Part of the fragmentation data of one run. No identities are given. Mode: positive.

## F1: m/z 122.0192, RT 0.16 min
56.9654:1
60.9869:3
71.9520:1
78.9972:5
79.0180:2
79.0545:1
84.9597:17
87.9649:1
93.0447:1
97.0076:24
99.0032:5
100.0244:1
102.9702:3
104.0086:2
116.9661:2
120.0237:1
122.0192:100

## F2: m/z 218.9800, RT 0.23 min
84.0809:1
84.9598:3
116.9883:1
134.9988:3
144.9832:1
153.0094:1
162.9938:4
172.9779:3
182.9615:1
190.9886:23
191.9895:3
200.9728:18
201.9738:2
218.9837:100

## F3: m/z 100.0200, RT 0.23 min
56.9652:3
58.9537:4
58.9982:84
59.9990:4
77.0085:56
78.0093:3
82.0139:100
83.0144:5
95.0189:9

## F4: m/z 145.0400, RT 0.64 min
84.9598:28
85.0284:3
97.0075:9
98.0599:3
98.0963:4
102.9702:5
113.0291:3
116.0494:8
118.0651:3
121.9660:8
122.0191:100
126.0372:5

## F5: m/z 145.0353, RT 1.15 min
84.9598:39
97.0076:11
102.9703:7
104.0086:3
120.9809:3
121.9662:4
122.0192:100

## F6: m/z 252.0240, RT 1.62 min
64.0218:5
207.0758:23
233.0930:42
252.0233:100

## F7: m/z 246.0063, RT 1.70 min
56.9650:2
69.0702:3
72.0806:2
84.0809:3
86.0965:100
87.0999:5
132.0294:2
132.1014:3
183.1717:2
202.0162:2
206.0115:4
210.0439:4
211.7561:2
220.0276:8
224.0232:3
236.0228:9
238.0387:16

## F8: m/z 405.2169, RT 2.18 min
61.0111:3
84.0809:36
132.0841:100
288.1374:3
405.2166:12

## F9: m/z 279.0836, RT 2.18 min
52.0058:5
55.0724:6
57.0229:6
61.9048:6
70.0653:7
72.0809:8
78.9330:7
84.0811:11
86.0964:6
106.9752:6
111.0023:7
121.0651:7
130.0327:7
187.9174:7
259.0176:7
271.1259:7
279.0840:100

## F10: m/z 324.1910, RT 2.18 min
54.0843:5
70.0656:9
72.0810:7
84.0809:31
86.0965:7
95.0602:5
110.0713:29
190.0488:5
208.0981:5
225.1198:8
236.1761:41
246.9878:5
278.1865:21
282.1789:6
324.1890:100

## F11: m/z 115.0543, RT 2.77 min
56.9653:43
68.0499:2
69.0338:2
69.0701:3
70.0654:100
71.0295:2
72.9374:23
73.9379:13
74.9378:19
90.9476:12
91.9482:3
92.9479:7
115.0541:34

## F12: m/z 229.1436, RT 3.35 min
67.0546:9
69.0702:7
70.0655:8
81.0701:27
83.0859:6
91.0543:14
93.0699:7
95.0854:3
97.0648:8
105.0700:22
107.0855:10
109.0648:6
109.1011:6
119.0858:19
121.1011:14
123.1168:18
131.0854:5
133.1011:9
135.0445:3
147.1169:100
148.1204:6
157.1011:22
165.1275:37
175.1117:22
183.1170:5
193.1221:9
201.1273:3
229.1419:57

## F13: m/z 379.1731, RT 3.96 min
79.9594:5
81.0701:5
84.0813:7
85.0652:5
93.0698:7
95.0855:10
121.0285:5
121.1019:7
126.0378:5
129.0903:4
131.0861:8
135.0797:4
147.0815:6
159.1174:8
247.8178:5
278.2067:5
320.0122:5
343.1903:6
361.1620:6
379.1707:100

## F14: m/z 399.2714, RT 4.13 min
55.9852:3
69.0703:5
70.0657:5
81.0698:4
84.0809:5
93.0700:9
95.0851:4
105.0696:4
107.0855:6
109.1014:6
119.0858:5
121.1014:5
133.1020:7
145.1011:4
151.9617:4
159.1174:8
164.1351:4
173.1331:4
195.7770:4
381.3141:7
399.2723:100

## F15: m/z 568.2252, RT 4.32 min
145.1020:9
393.2097:23
411.2187:59
429.2285:41
447.2408:32
509.1881:8
527.1978:100
528.2022:7
545.2133:7

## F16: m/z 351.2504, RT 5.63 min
81.0699:6
121.1012:5
161.1328:3
255.0911:5
301.7719:3
351.2505:100

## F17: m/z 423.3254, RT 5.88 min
69.0703:21
81.0701:56
93.0699:28
95.0856:92
105.0699:16
107.0855:39
109.1011:54
119.0855:42
121.1011:64
123.1172:29
124.0391:28
133.1012:35
135.1168:37
145.1013:34
147.1171:45
149.0964:38
149.1326:36
159.1168:35
161.1329:23
163.1482:36
173.1326:41
175.1481:38
177.1637:29
187.1479:40
189.1636:47
201.1636:41
203.1789:50
423.3191:100

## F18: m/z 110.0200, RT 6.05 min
67.0545:8
72.9373:3
77.9989:16
81.0701:3
86.0063:2
87.0041:100
88.0040:4
90.9475:3
96.0092:9

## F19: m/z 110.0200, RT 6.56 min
55.0547:2
67.0546:14
69.0702:4
72.9374:3
77.9989:16
81.0701:4
86.0064:2
87.0041:100
88.0041:4
90.9476:3
96.0093:9

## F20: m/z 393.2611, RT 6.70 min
81.0699:8
85.1014:7
95.0852:9
109.1012:17
119.0848:7
121.1008:12
123.1165:8
131.0854:7
133.1012:11
135.1167:7
149.1326:14
155.0121:8
173.1321:10
187.1481:11
273.1475:8
288.9111:7
335.1670:12
393.2610:100

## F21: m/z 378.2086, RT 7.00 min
67.0543:3
145.0863:3
147.0162:3
148.8428:3
166.9433:3
333.1502:4
335.1652:30
337.1820:100
338.1852:6
355.1931:41
378.2086:12

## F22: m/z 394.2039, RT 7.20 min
64.0013:6
123.0437:50
189.9097:7
278.8110:7
351.1623:17
353.1783:48
369.1712:8
371.1871:100

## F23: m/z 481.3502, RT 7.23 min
63.9769:1
115.0365:35
126.0220:11
209.1333:2
227.1432:2
270.2946:1
274.7887:2
320.2455:2
337.2527:3
462.2682:2
463.2664:6
481.3512:100

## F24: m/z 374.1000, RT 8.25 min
72.0318:2
73.0471:44
74.0466:4
75.0439:4
91.0573:100
92.0564:5
92.0615:3
93.0541:23
201.7614:2
270.9745:9
285.0092:11
286.0093:16
287.0063:41
288.0071:17
301.0597:9
305.0160:3
357.0670:33
358.0688:12

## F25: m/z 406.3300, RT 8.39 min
121.1012:2
145.1007:3
159.1166:4
163.1482:2
175.1487:2
177.1637:3
187.1486:6
201.1638:15
215.1790:3
360.3233:100
361.3266:8
406.3289:94

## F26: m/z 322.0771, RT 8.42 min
266.9991:2
281.0507:10
283.0302:14
299.0611:100
300.0624:9

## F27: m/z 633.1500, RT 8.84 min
66.9124:7
89.9278:7
91.0574:17
227.0399:9
358.0660:11
395.3596:7
633.1508:100

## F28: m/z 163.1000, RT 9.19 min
71.9295:3
72.9373:30
90.9477:13
108.9580:2
113.9636:100
122.0711:7
123.0791:5
131.9742:45
154.9903:3
163.0977:59

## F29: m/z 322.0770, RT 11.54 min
73.9433:2
109.0655:2
179.0183:2
267.0002:3
281.0511:13
283.0306:15
299.0609:100
300.0603:3

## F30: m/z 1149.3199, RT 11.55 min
66.0588:7
73.0470:60
91.0573:100
93.0541:10
141.1421:7
167.0556:31
225.0439:10
285.0090:18
286.0099:9
287.0070:35
299.0626:17
300.0608:11
301.0566:14
302.0587:9
355.0699:39
356.0703:40
357.0673:39
358.0727:12
359.0286:16
360.0262:11
361.0249:14
371.1013:8
429.0963:10
469.8732:8
558.8618:8
636.5626:9

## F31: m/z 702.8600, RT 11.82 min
51.0441:4
60.9399:4
90.9766:54
114.1389:5
158.9642:61
226.9516:100
259.9263:5
337.3872:5
362.9279:11
672.4556:5
674.3703:6

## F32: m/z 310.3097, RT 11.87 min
55.0548:12
57.0704:8
57.9120:5
60.0448:12
69.0702:12
78.9893:8
82.9005:6
83.0858:35
85.1012:10
97.1013:28
99.0946:8
111.1165:7
264.7412:6
268.2997:31
310.3085:100

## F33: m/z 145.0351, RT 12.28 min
62.9294:6
78.9971:2
84.9598:20
97.0075:8
102.9702:3
103.9554:3
104.0085:3
121.9661:27
122.0192:100

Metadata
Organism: Mus musculus
MS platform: Q Exactive
Treatment: MV
Material: stool
Time: necropsy
Strain: C57BL/6N
Method: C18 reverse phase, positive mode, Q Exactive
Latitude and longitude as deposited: 42.06 N, 87.67 W
Sleep: ad libitum
Extract: methanol-water (1:1)
Project: ONR Primary - Stool
Keywords: sleep, GNPS, ONR, Stool, Metabolomics
